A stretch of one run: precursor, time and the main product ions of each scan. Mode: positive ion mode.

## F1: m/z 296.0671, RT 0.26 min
strong (>30%): 296.0652
medium (5-30%): 104.1076 236.9986
weak (<5%): 86.0947 151.9530 163.9789 169.9852 174.8487 182.9032 183.1936 193.1092 222.0273 237.9969 261.9753 272.1367 291.3034

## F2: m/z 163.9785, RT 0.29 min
strong (>30%): 163.9793
medium (5-30%): 120.9639 162.1142
weak (<5%): 104.0437 104.0730 120.9437 128.0690 146.1714

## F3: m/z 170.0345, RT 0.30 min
strong (>30%): 170.0335
medium (5-30%): 125.0735 136.0617 152.0230 153.0435
weak (<5%): 83.0088 124.0781 151.0311 151.9798 154.0880

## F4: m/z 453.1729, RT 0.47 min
strong (>30%): 132.1027 276.0714 322.0782
medium (5-30%): 86.0992 130.0486 137.0436 148.0588 194.0437 212.0524 222.0466 240.0505 241.0560 258.0631 268.0432 277.0783 286.0551 304.0699 323.0817

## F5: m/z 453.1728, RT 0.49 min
strong (>30%): 132.1032 322.0812
medium (5-30%): 84.0448 86.0966 130.0501 137.0455 194.0455 212.0571 240.0499 258.0618 268.0521 276.0755 286.0577 304.0643 305.0681 323.0787 327.0813
weak (<5%): 87.1061

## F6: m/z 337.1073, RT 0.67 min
strong (>30%): 337.1087
medium (5-30%): 147.0944 210.0206 246.9947 258.8764 263.0092 269.8562 282.9814
weak (<5%): 209.0354 221.0272 240.0344 335.1299

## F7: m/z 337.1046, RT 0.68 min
strong (>30%): 337.1069
medium (5-30%): 165.0063 165.9796 189.9712 224.9093 228.9111 231.0268 236.0193 240.0547 273.8516 274.9477 295.1869 309.9016 316.9778 320.9970
weak (<5%): 263.0813

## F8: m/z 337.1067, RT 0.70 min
strong (>30%): 337.1048
medium (5-30%): 107.9932 113.0632 133.0834 166.0893 216.9487 225.9762 230.0409 236.0265 238.0116 246.0130 247.8966 276.9848 279.9869 322.0746

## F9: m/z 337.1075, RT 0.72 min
strong (>30%): 337.1076
medium (5-30%): 102.0573 147.0033 169.9869 227.1172 238.0075 284.9213 314.8449 324.8060 335.1833
weak (<5%): 176.9439

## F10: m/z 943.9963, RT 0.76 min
strong (>30%): 943.9988
medium (5-30%): 104.1013 168.0668 174.0347 345.0696 483.5038 527.8800 566.1626 614.8698 620.9798 659.9900 663.9584 699.2952 704.6855 743.8291 745.9649 845.3188 845.6076

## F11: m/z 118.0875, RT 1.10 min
strong (>30%): 118.0869
weak (<5%): 74.9519

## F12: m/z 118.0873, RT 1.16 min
strong (>30%): 118.0869
medium (5-30%): 74.9521

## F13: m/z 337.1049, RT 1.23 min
strong (>30%): 337.1066
medium (5-30%): 113.0099 115.0389 182.9532 203.0112 219.8925 242.9947 253.0130 253.9266 260.9834 263.0134 266.9689 271.9539 296.9218 298.1068 307.8684 308.8968 335.1898

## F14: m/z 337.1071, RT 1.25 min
strong (>30%): 337.1083
medium (5-30%): 128.9893 162.9916 179.0198 190.9823 191.0607 192.9099 217.9854 238.9775 244.9531 264.8344 278.0166 280.9240 291.0830 318.0070 319.1654 323.8355 333.1518

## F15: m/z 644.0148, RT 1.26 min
strong (>30%): 644.0124
weak (<5%): 83.0216 136.0681 145.0508 369.0121 388.0846 398.7772 437.5093 466.9204 474.5803 485.2881 500.2176 512.1578 551.9545 555.9035 574.0914 581.0131 583.8527

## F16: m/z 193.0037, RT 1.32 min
strong (>30%): 193.0035
medium (5-30%): 89.0623 100.9881 110.9714 111.1147 128.9858 146.9449 146.9967 148.9751 154.9644 164.9896 166.0185 168.9467 170.9742 174.9934 178.9586 182.9584 183.0229

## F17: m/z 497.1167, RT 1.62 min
strong (>30%): 136.0620 348.0670 428.0436 497.1190
medium (5-30%): 131.0873 137.0629 143.0928 169.0943 177.0355 188.0766 252.0863 306.0778 349.0739 394.1790 429.0442 437.1558 464.1360 495.2501

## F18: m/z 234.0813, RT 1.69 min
strong (>30%): 156.0524 234.0827
medium (5-30%): 111.0222 113.1070 139.0273 141.1032 145.0399 145.9856 146.0352 156.0322 179.0594 190.9609 196.1355 217.0530 218.0591 219.0618 227.1871 229.9308

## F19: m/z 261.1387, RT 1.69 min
strong (>30%): 86.0948 132.1023 244.1253
medium (5-30%): 110.0695 126.0987 129.1027 142.0496 168.0435 171.1116 176.1113 178.1388 193.9984 198.1132 199.1144 203.1552 215.1387 236.0914 250.0594

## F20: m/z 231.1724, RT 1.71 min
strong (>30%): 231.1750
medium (5-30%): 84.0850 86.0965 113.0784 114.0566 126.1301 132.1030 162.9719 180.9835 185.1642 186.0485 186.9158 194.1322 203.0751 207.0576 210.0690 215.0946 221.0629

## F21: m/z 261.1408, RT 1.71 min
strong (>30%): 132.1020 261.1407
medium (5-30%): 86.0959 87.1015 130.0505 148.0620 169.0879 193.0193 244.1212
weak (<5%): 107.0848 114.0491 132.0792 133.1061 140.0040 190.1951 199.0922 215.0592 235.1253

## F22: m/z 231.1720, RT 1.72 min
strong (>30%): 231.1725
medium (5-30%): 84.0836 99.0435 126.9568 132.1056 134.9731 143.0165 144.9575 154.0764 162.0193 189.0533 194.0687 213.1597 214.1429 229.0963
weak (<5%): 140.0709 157.0097 160.9702

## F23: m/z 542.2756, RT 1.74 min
strong (>30%): 542.2780
medium (5-30%): 86.0975 129.1034 141.1039 155.0814 169.0976 215.1428 240.1055 359.1543 411.1635 429.7176 430.2224 474.2235 507.2602 539.9316 540.2811 540.6747 540.7555

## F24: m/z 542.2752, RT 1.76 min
strong (>30%): 429.7148 542.2744
medium (5-30%): 86.0990 120.0680 155.0797 157.1347 187.1426 245.0786 353.1657 378.2077 395.4842 408.6779 410.2507 419.2493 507.5046 539.2422 540.2684 540.7275

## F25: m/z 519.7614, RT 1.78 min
strong (>30%): 157.1340 169.0985 185.1275 314.1737 482.2665 519.7595
medium (5-30%): 86.0963 130.0504 141.1053 148.0575 185.0958 195.1195 282.1452 412.2357 460.2051 483.2730 510.9444 516.9679

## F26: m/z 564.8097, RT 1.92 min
strong (>30%): 86.0975 199.1067 451.7583 562.2170 564.8110
medium (5-30%): 74.9670 129.1039 155.0888 161.0942 169.1026 227.1179 369.2277 527.3051 554.8043 555.8091 561.9425 562.2977 562.3340

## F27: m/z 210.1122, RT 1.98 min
strong (>30%): 210.1128
medium (5-30%): 84.9593 165.0060 186.0224 193.0722
weak (<5%): 147.9452 168.0021 170.0121 183.0267 192.1396 206.0320

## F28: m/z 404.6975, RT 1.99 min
strong (>30%): 86.0968 120.0809 364.6749 396.1879
medium (5-30%): 121.0862 170.0789 189.0894 190.1277 217.0895 254.1479 282.1269 300.1563 308.0884 314.1217 331.1329 339.1496 373.1825 381.1747

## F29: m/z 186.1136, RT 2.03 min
strong (>30%): 186.1162
medium (5-30%): 80.0494 84.0886 116.0063 119.9723 123.9437 126.0905 140.0752 140.1107 141.1211 153.0969 154.0421 159.9751 163.1150 164.0602 166.0449 167.0798 181.9525

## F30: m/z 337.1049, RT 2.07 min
strong (>30%): 337.1061
medium (5-30%): 130.0505 152.0395 161.9355 196.1008 199.1120 215.1382 221.1300 226.0035 251.0133 256.9814 267.0057 272.0875 280.1758 284.9909 295.0774 318.0722 335.2286

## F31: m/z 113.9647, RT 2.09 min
strong (>30%): 113.9645
medium (5-30%): 90.9533 95.0437

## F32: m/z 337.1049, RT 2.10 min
strong (>30%): 337.1093
medium (5-30%): 120.0816 140.0111 147.0680 149.0974 166.0813 203.0176 219.0239 239.0476 251.1927 265.0614 271.1375 280.0398 294.0975 297.0746 302.3070 331.2303 335.1439

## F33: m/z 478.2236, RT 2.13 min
strong (>30%): 478.2258
medium (5-30%): 135.0360 142.0346 153.1326 185.1018 186.0031 228.1069 228.1490 233.0560 246.1142 247.0806 266.8841 331.1646 349.1383 349.1784 403.1958 458.1967 473.9224

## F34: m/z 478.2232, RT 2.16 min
strong (>30%): 145.0636 153.1286 333.1310 349.1891 478.2274
medium (5-30%): 129.0758 130.0520 140.1407 144.0113 156.0926 162.0130 177.0406 179.0499 185.1029 228.1412 246.1587 331.1683 403.2000

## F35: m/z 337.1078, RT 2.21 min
strong (>30%): 337.1035
medium (5-30%): 113.0604 114.0448 130.0512 136.0496 177.0023 178.9510 210.9368 212.1495 231.1422 234.0569 262.0054 271.9072 278.8445 281.1348 327.6699 330.0909 334.3900

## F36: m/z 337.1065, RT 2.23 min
strong (>30%): 337.1079
medium (5-30%): 113.0616 116.9855 149.0943 154.9736 162.0911 162.1225 233.9948 242.1515 245.9904 247.8622 261.0059 266.0771 291.0023 308.9942 309.0557 323.1917 335.1520

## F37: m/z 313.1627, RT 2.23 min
strong (>30%): 149.0630 313.1618
medium (5-30%): 86.0953 105.0349 129.0704 151.1178 189.0293 196.0478 201.0874 217.9910 219.9818 223.9458 235.0204 262.0285 273.0970 283.8958 298.1266 306.9349

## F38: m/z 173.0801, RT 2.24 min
strong (>30%): 150.0140 173.0827
medium (5-30%): 99.0830 100.9799 128.1047 131.9497 132.0043 135.0043 149.9431 167.0315

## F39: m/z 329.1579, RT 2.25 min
strong (>30%): 329.1580
medium (5-30%): 149.0641 185.1344 327.0717
weak (<5%): 86.1002 87.0387 105.0338 123.1157 126.0254 149.0975 168.1033 186.0509 189.1023 201.9889 224.1022 230.0862 257.0186 263.9986

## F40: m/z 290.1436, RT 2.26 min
strong (>30%): 290.1452
medium (5-30%): 119.0886 123.0290 132.0139 141.0757 154.1203 155.0719 186.1521 193.1104 201.0974 227.0464 231.0384 231.1335 244.1355 251.0433 268.0421 273.1231 285.8140

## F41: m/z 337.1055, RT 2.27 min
strong (>30%): 337.1013
medium (5-30%): 126.0419 130.0506 157.0378 178.0591 182.0783 199.0980 202.0932 233.0300 245.0969 265.0452 278.9200 293.0830 311.9661 319.2255 319.2803 332.1277 335.1533

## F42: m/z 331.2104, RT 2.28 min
strong (>30%): 331.2105
medium (5-30%): 83.9340 149.0571
weak (<5%): 110.1076 150.1399 158.0156 171.0196 183.0840 195.9803 240.0459 253.0601 259.1583 265.0165 271.0961 271.1571 284.0565 312.0005 329.1916

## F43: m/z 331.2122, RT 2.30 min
strong (>30%): 331.2100
medium (5-30%): 149.0616 183.9890 204.1400 295.0819 329.1937
weak (<5%): 109.0418 116.9990 131.0017 165.1293 204.1132 211.1885 216.0374 219.1329 241.1148 271.1267 312.1262 313.1547

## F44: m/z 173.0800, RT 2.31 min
strong (>30%): 173.0789
medium (5-30%): 99.0424 100.9882 102.9722 126.9738 131.9280 133.0613 140.0201 145.0518 147.0038 149.9464 149.9932 150.0129 151.9412 167.9356 168.0225

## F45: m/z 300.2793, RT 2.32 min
strong (>30%): 140.1460 300.2793
medium (5-30%): 86.0663 97.0660 141.1439 168.9633 171.1280 175.0477 185.9896 194.8696 206.9342 228.0204 240.1428 263.7415 265.0124 276.9840 277.0648 281.1630

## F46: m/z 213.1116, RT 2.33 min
strong (>30%): 213.1103
medium (5-30%): 117.9969 118.9980 143.9988 145.0459 149.0619 162.0038 166.1608 167.1084 185.0251 186.1218 190.9671 195.1207 196.1031

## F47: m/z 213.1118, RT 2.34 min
strong (>30%): 213.1121
medium (5-30%): 84.9584 97.0270 125.9887 132.9021 136.9107 136.9775 138.1010 140.1409 161.1021 167.0213 172.9589 194.1265 197.1213 203.0708 205.0835 211.0618
weak (<5%): 189.0029

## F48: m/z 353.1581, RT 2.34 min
strong (>30%): 353.1609
medium (5-30%): 89.0624 97.0702 103.0777 126.0205 146.9254 164.9409 169.9798 180.9959 189.0951 207.0845 219.1864 227.9381 272.9535 274.9617 289.1816 343.2005 351.1832

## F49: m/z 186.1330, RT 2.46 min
strong (>30%): 127.0931 163.1176 181.1249 186.1337
medium (5-30%): 83.0850 99.0610 107.0882 113.9638 117.9780 129.0534 134.9983 135.9469 146.1143 152.0596 159.9543 163.9442 172.1110 175.0385

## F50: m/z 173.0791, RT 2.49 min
strong (>30%): 150.0148 173.0786
medium (5-30%): 78.9695 83.0241 102.9722 113.0959 128.9880 131.9306 137.0940 144.9314 146.9678 149.0094 149.9370 150.0497 150.9389

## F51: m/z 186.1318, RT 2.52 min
strong (>30%): 186.1352
medium (5-30%): 84.0806 89.0423 95.0854 107.0951 113.0597 126.0223 127.0941 132.9662 134.0152 139.0402 143.9593 145.0925 157.0588 163.1122 164.1250 167.0282 181.1249

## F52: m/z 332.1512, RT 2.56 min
strong (>30%): 332.1507
medium (5-30%): 149.0594 160.0061 161.0078 220.0236 220.0902 221.0325 248.9872 330.1353
weak (<5%): 140.1310 150.0669 157.0147 184.0648 193.2043 205.9193 279.2147 296.0479 307.1425

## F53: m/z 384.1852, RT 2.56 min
strong (>30%): 233.1907 342.1804 384.1852
medium (5-30%): 108.0167 132.0098 161.0949 175.1183 177.1283 194.0402 217.1627 219.1779 234.1937 258.0423 259.1677 315.0081 328.1248 343.1952 344.1744

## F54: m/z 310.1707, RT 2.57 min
strong (>30%): 138.0226 198.0465 310.1695
medium (5-30%): 130.0491 285.7571
weak (<5%): 112.0300 121.0179 151.0802 178.0580 179.0539 180.0342 201.0840 220.8133 237.0309 253.0619 255.0334 292.1096 293.2103

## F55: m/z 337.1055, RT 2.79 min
strong (>30%): 337.1054
medium (5-30%): 117.0679 143.0338 162.0608 177.0325 187.1110 191.1394 206.0322 221.0982 237.1329 256.9991 275.0573 285.9982 290.9602 295.0722 331.2157 335.1907 335.2185

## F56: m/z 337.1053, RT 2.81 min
strong (>30%): 337.1053
medium (5-30%): 78.9848 105.0687 130.0554 135.0079 142.9679 146.0855 165.0904 191.1485 224.0795 239.0826 249.1045 294.1174 295.1499 296.9438 306.1007 319.2134 335.2211

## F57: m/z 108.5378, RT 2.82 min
strong (>30%): 98.5134
medium (5-30%): 87.0020 93.1375 93.4622 96.0066 98.6567 107.0306

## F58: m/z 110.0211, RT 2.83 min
strong (>30%): 87.0045 99.0165
medium (5-30%): 90.9379 95.9952 96.0075 98.0165 110.0220

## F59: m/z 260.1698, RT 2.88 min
strong (>30%): 156.1789 260.1708
medium (5-30%): 83.0221 87.0254 95.0873 106.0285 120.9802 128.9647 146.9950 183.0155 214.1604 215.1667 217.0556 223.0511 226.1142 227.0234 242.1347 243.1458

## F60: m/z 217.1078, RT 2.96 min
strong (>30%): 217.1051
medium (5-30%): 84.9575 95.0091 110.9717 119.0013 149.9910 158.0722 159.1640 167.0182 183.0162 187.0151 192.9946 195.0247 195.0520 197.0179 200.1353 209.0160 209.0356

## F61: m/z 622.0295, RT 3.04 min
strong (>30%): 622.0281
medium (5-30%): 540.0044
weak (<5%): 246.9263 251.1544 267.9437 287.9487 304.1727 309.9560 331.9518 353.9556 417.9200 477.9859 536.5516 537.0850 549.1711 582.9466 594.1486 619.3237

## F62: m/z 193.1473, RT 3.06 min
strong (>30%): 83.0726 165.0743
medium (5-30%): 82.0657 84.0807 85.0818 101.0839 109.0856 121.0987 135.0404 138.1266 139.1304 153.0952 161.0640 167.0182 172.0039 172.0968 181.1335 185.0062

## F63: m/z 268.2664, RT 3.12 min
strong (>30%): 268.2645
medium (5-30%): 86.0606 87.0561 115.0771 144.0648 151.1438 154.9500 213.1663 225.0239 226.2618 227.0255 243.9737 245.0248 265.1331
weak (<5%): 84.0916 133.0671 207.0428 209.1161

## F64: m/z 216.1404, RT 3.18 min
strong (>30%): 216.1413
medium (5-30%): 158.0946 172.0798 174.9951 187.1317 188.1073 201.1160
weak (<5%): 105.0593 135.9048 143.0776 144.0898 155.0683 159.9345 175.0335 188.1487 190.0305 193.0006 198.1358

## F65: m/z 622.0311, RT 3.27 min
strong (>30%): 622.0293
weak (<5%): 80.9515 221.2740 245.9447 254.0460 270.0049 288.9173 290.1479 292.1454 306.9478 311.9552 331.9559 458.0103 477.9795 478.9996 507.6829 540.0222 540.9983

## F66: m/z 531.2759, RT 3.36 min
strong (>30%): 119.0862
medium (5-30%): 120.0900 133.0658 263.1283 397.2051 531.2756
weak (<5%): 118.0867 135.0801 307.1187 411.1782

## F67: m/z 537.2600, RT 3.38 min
strong (>30%): 119.0867 123.0566 135.0816 415.2126
medium (5-30%): 120.0899 124.0595 147.0684 281.1395 416.2205
weak (<5%): 81.0319 129.0576 133.0643 136.0908 242.0862 417.2267 437.1939 438.2094 453.1602

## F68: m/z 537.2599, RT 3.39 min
strong (>30%): 119.0866 123.0552 415.2105
medium (5-30%): 119.0663 120.0910 124.0588 128.0737 129.0615 135.0817 264.1202 281.1423 359.7742 397.2031 416.2129 437.1930
weak (<5%): 339.8165 377.0609 470.5623

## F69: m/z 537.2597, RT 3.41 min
strong (>30%): 119.0871 123.0561 415.2108
medium (5-30%): 120.0911 135.0815 184.0757 276.0431 281.1317 311.9444 339.7050 372.2602 411.2266 415.1532 422.2332 451.4943 463.3400 479.1850 489.1849

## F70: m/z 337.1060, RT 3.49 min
strong (>30%): 337.1079
medium (5-30%): 96.9973 180.8895 202.0545 203.0199 216.9915 221.1196 233.0771 243.0670 263.0008 278.1139 280.0739 281.0461 291.0755 293.0975 300.0699 318.1994 332.2208

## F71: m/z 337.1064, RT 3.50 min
strong (>30%): 337.1074
medium (5-30%): 108.0482 130.0432 133.0682 152.0489 157.0896 161.0098 177.0142 184.9751 201.0595 230.8818 251.1877 258.1373 271.0789 309.1150 320.2718 327.7160 335.2308

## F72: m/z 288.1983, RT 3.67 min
strong (>30%): 113.0583 114.9723 123.1172 138.9366 144.0864 154.9442 184.0758 184.1103 186.9745 190.9588 216.9822 227.1553 239.1177 242.1881 259.9622 276.1445 281.9062 286.3079

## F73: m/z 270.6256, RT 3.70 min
strong (>30%): 115.0566 136.9327 168.9614 172.9459 190.9680 193.1506 195.1045 204.9543 211.0707 232.0402 233.1920 238.1248 240.1429 242.0761 247.1120 252.0043 255.1540 257.0892

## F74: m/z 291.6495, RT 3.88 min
strong (>30%): 104.1091 184.0736
medium (5-30%): 136.9309 143.0146 181.0245 196.1273 209.0368 211.0628 217.9502 228.9794 231.0918 233.9981 234.8953 247.0882 253.1090 258.0435 263.0083 268.9919

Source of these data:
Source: Mus musculus
Instrument: Bruker impact HD (Q-TOF)
Sample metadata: material: fetal brain; time: embryonic day 17.5
Study: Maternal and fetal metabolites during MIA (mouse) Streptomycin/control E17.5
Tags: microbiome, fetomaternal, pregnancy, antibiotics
